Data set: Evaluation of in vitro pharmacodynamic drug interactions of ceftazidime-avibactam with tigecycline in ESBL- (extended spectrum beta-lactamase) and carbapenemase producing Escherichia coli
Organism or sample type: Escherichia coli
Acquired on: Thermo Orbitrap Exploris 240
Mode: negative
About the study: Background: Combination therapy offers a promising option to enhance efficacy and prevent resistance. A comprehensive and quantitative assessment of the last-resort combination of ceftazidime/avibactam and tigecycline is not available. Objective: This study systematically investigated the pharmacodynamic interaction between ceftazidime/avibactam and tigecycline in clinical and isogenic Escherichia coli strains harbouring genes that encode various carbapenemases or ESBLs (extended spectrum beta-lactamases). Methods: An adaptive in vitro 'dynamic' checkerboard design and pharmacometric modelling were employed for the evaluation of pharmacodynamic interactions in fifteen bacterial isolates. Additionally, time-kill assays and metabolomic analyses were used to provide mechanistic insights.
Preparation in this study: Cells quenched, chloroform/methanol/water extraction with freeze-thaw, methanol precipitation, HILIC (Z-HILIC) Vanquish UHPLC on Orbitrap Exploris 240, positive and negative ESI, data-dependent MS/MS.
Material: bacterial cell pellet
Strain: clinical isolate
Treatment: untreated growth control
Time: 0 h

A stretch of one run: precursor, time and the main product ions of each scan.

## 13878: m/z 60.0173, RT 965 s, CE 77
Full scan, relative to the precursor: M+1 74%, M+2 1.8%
60.0173:100

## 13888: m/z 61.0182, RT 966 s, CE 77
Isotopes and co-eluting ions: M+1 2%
40.9064:1 61.0182:100

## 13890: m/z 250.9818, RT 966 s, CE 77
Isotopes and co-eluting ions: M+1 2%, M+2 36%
50.5632:92 86.6375:100 135.2729:95 204.3099:95

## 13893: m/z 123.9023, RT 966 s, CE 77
41.0146:10 123.9024:100

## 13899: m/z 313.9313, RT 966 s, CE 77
61.9885:100 70.3532:11 78.8402:10 94.6647:9 126.3797:9

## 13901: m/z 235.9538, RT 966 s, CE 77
59.0140:100 81.8696:34 83.0304:32

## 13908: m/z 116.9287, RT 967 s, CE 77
40.9493:2 73.0297:6 99.9260:37 102.8923:2 116.9288:100

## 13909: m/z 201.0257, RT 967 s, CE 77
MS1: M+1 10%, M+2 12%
46.9698:4 59.0139:100 157.0359:7 201.0259:6

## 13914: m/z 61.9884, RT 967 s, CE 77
45.9935:6 61.9885:100

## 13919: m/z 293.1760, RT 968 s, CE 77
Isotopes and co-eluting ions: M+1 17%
220.1473:69 221.1548:100 236.1055:59 274.8815:28

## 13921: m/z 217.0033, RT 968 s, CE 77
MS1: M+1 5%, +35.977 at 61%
48.8597:8 58.2509:8 59.0140:100 84.2648:8 165.7469:9 174.9931:34

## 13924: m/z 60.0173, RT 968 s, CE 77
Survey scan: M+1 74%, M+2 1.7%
60.0173:100

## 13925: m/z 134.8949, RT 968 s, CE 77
47.8553:3 65.7556:3 99.9259:11 134.8949:100

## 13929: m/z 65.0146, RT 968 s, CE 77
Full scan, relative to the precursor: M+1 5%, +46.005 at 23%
62.8049:3 65.0147:100

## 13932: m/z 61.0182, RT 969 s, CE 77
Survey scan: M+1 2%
60.9932:1 61.0182:100

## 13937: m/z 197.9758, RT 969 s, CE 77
64.0023:3 71.0141:7 72.0176:10 74.9871:3 79.9578:5 80.9654:100 81.9649:19 81.9699:3 86.0144:3 100.0523:3 153.9894:9 155.1737:3 179.9847:4 197.9794:6

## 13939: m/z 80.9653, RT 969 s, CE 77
66.8543:24 80.9657:100

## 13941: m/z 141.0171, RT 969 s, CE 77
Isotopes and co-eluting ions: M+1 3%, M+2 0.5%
59.0139:100

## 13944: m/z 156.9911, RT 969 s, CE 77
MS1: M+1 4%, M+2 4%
59.0139:100 70.9362:11 83.9692:9

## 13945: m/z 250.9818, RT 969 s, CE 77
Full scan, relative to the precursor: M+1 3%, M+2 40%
53.3708:75 56.4082:75 63.5804:78 86.3593:80 94.7235:75 105.1404:100 165.9604:79

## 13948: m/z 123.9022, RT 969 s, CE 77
42.9562:6 56.0808:7 109.0008:8 123.9021:100

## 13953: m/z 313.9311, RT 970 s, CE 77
55.6715:8 61.9884:100 63.1136:8 64.6773:8 74.1775:8 84.4407:8 86.2928:8 94.3910:9 162.6315:9

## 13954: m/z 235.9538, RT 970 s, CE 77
54.1023:26 54.8355:28 55.4511:31 56.3287:26 56.6159:27 59.0140:100 62.5516:24 155.6022:29 179.3123:27

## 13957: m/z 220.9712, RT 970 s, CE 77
178.9845:100 200.9646:28

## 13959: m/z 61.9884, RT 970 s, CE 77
45.9935:6 61.9885:100

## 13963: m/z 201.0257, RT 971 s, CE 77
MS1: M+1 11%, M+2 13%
59.0140:100 92.3570:4 100.4332:3 141.6802:3 157.0358:6 201.0258:6

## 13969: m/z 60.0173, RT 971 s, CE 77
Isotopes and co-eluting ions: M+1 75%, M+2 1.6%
60.0173:100

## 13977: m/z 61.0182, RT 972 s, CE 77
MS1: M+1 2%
60.9932:1 61.0182:100

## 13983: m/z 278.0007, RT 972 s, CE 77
74.2445:100 120.4064:77 177.3973:89

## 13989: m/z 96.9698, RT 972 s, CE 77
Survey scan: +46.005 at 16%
78.9592:100 96.9688:34

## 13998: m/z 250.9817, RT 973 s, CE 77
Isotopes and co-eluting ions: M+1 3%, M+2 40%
61.1574:95 98.4807:88 102.2380:89 110.2461:92 137.4554:97 150.2295:100

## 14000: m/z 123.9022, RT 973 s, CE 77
70.9381:7 75.8992:7 94.0302:13 123.9023:100

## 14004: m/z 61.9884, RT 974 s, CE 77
45.9935:6 61.9885:100

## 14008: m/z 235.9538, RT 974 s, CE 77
52.9688:59 57.8449:50 59.0141:100 65.0946:54 71.3868:53 92.5729:53

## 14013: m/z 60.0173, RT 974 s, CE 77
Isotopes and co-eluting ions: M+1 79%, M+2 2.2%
60.0173:100

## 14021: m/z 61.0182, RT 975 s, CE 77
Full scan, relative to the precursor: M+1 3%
60.9933:1 61.0182:100

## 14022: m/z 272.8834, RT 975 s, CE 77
75.8793:3 76.9704:3 99.9260:35 116.9288:100 184.1823:3 236.8621:4 254.8725:5 272.8824:10

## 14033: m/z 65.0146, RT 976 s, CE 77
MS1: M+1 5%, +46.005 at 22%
45.6617:4 65.0147:100

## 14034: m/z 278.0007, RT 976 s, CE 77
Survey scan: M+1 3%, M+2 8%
56.1767:41 61.9884:100 131.3600:41 195.0462:40

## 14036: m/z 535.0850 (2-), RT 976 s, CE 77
127.5405:75 410.3296:81 422.5905:100

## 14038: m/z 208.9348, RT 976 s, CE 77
58.4178:79 60.1734:66 101.6064:83 140.3878:71 154.9475:100

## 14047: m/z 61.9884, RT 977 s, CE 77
45.9935:7 61.9885:100

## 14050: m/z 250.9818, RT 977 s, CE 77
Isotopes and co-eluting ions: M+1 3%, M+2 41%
118.0719:86 143.0953:93 167.0904:75 178.9823:93 196.9953:100

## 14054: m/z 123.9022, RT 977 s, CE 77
41.9986:9 44.0523:7 91.0410:8 94.0302:9 123.9024:100

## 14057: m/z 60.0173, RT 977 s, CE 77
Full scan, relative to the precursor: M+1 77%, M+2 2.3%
60.0173:100

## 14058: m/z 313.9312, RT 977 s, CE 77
61.9885:100 292.1806:9 292.3413:12 298.0949:10

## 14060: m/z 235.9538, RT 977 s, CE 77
59.0141:100 61.9887:73 177.0928:64 221.0186:61

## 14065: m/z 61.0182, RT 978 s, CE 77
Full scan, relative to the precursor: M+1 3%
60.9934:1 61.0182:100

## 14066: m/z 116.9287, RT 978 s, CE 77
40.5882:1 41.5463:1 45.1796:1 45.5092:1 48.6655:1 52.4118:1 52.4150:1 73.0297:5 99.9259:37 116.9288:100

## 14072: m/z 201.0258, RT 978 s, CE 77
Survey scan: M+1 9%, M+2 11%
56.7225:4 58.2392:4 59.0139:100 77.5383:4 82.1636:4 95.4794:4 127.9358:5 157.0358:7

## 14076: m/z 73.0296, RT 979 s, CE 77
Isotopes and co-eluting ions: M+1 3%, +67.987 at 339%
59.3209:6 73.0296:100
